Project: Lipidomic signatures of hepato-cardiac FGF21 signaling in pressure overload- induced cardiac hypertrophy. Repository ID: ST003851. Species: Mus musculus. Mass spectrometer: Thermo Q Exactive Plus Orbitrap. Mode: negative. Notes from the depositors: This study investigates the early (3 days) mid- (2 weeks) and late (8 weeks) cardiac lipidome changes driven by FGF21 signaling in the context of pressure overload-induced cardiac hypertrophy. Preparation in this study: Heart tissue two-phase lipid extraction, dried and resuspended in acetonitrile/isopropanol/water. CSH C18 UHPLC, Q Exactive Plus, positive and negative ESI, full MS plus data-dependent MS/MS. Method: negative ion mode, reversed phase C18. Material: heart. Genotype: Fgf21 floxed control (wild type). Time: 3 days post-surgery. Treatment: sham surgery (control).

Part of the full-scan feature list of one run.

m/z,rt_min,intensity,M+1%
183.897,16.63,1.6e5,-
206.942,16.63,1.5e5,-
173.868,16.63,1.5e5,-
322.798,16.63,1.1e5,-
341.004,16.63,1.0e5,-
332.827,16.63,9.7e4,-
215.092,16.63,9.4e4,-
275.166,16.63,9.4e4,-
156.897,16.63,9.2e4,-
240.871,16.63,8.7e4,-
331.829,16.63,8.3e4,-
245.103,16.63,8.1e4,-
173.044,16.63,7.8e4,-
194.923,16.63,7.7e4,-
343.853,16.63,7.6e4,-
234.872,16.63,7.2e4,-
229.144,16.63,7.2e4,-
329.902,16.63,6.9e4,-
223.984,16.63,6.9e4,-
237.871,16.63,6.7e4,-
201.076,16.63,6.2e4,-
235.820,16.64,1.2e5,-
878.594,16.64,8.2e4,87
166.834,16.64,7.9e4,-
164.888,16.64,7.8e4,-
160.973,16.65,1.4e5,-
203.940,16.65,1.3e5,-
287.904,16.65,6.6e4,-
383.016,16.65,6.6e4,-
199.864,16.65,6.6e4,-
227.907,16.66,7.7e4,-
419.033,16.66,6.2e4,-
256.906,16.67,1.5e5,-
339.788,16.67,7.8e4,-
437.024,16.68,7.7e4,-
455.014,16.68,7.5e4,-
229.108,16.68,7.2e4,-
355.020,16.69,1.1e5,-
451.039,16.69,7.4e4,-
185.910,16.70,1.4e5,-
1004.867,16.71,1.7e5,64
215.845,16.73,1.7e5,-
519.027,16.73,6.9e4,-
537.018,16.73,6.6e4,-
222.840,16.74,1.2e5,-
341.941,16.75,1.3e5,-
356.915,16.75,8.1e4,-
289.844,16.76,8.0e4,-
194.988,16.77,7.5e4,-
277.875,16.79,2.4e5,-
209.004,16.83,6.8e4,-
505.011,16.83,6.4e4,-
583.040,16.84,6.4e4,-
904.836,16.86,1.2e5,-
905.839,16.86,1.2e5,-
220.832,16.86,1.1e5,-
339.009,16.86,7.0e4,-
930.852,16.88,9.0e4,71
387.027,16.88,7.8e4,-
280.914,16.90,8.6e4,-
351.009,16.90,8.3e4,-
209.822,16.92,1.7e5,-
183.926,16.92,1.3e5,-
294.951,16.92,1.1e5,-
210.916,16.92,8.7e4,-
231.801,16.92,7.9e4,-
166.834,16.92,6.4e4,-
172.831,16.93,1.8e5,-
185.910,16.93,1.5e5,-
197.962,16.93,1.3e5,-
314.767,16.93,1.3e5,-
174.826,16.93,1.1e5,-
241.856,16.93,1.0e5,-
261.914,16.93,9.8e4,-
235.820,16.93,9.7e4,-
182.918,16.93,7.7e4,-
226.825,16.93,7.6e4,-
183.916,16.93,7.3e4,-
226.963,16.93,7.1e4,-
322.798,16.93,6.5e4,-
164.838,16.94,1.7e5,-
183.897,16.94,1.3e5,-
246.895,16.94,1.2e5,-
164.888,16.94,6.8e4,-
349.817,16.94,6.8e4,-
243.854,16.94,6.4e4,-
218.877,16.95,3.0e5,-
314.866,16.95,2.8e5,13
193.853,16.95,1.6e5,-
224.881,16.95,1.5e5,-
199.848,16.95,1.4e5,-
229.804,16.95,1.2e5,-
312.769,16.95,1.2e5,-
201.847,16.95,9.3e4,-
294.897,16.95,8.8e4,-
156.897,16.95,7.3e4,-
331.829,16.95,6.6e4,-
232.825,16.95,6.2e4,-
191.858,16.96,3.2e5,-
220.872,16.96,3.0e5,-
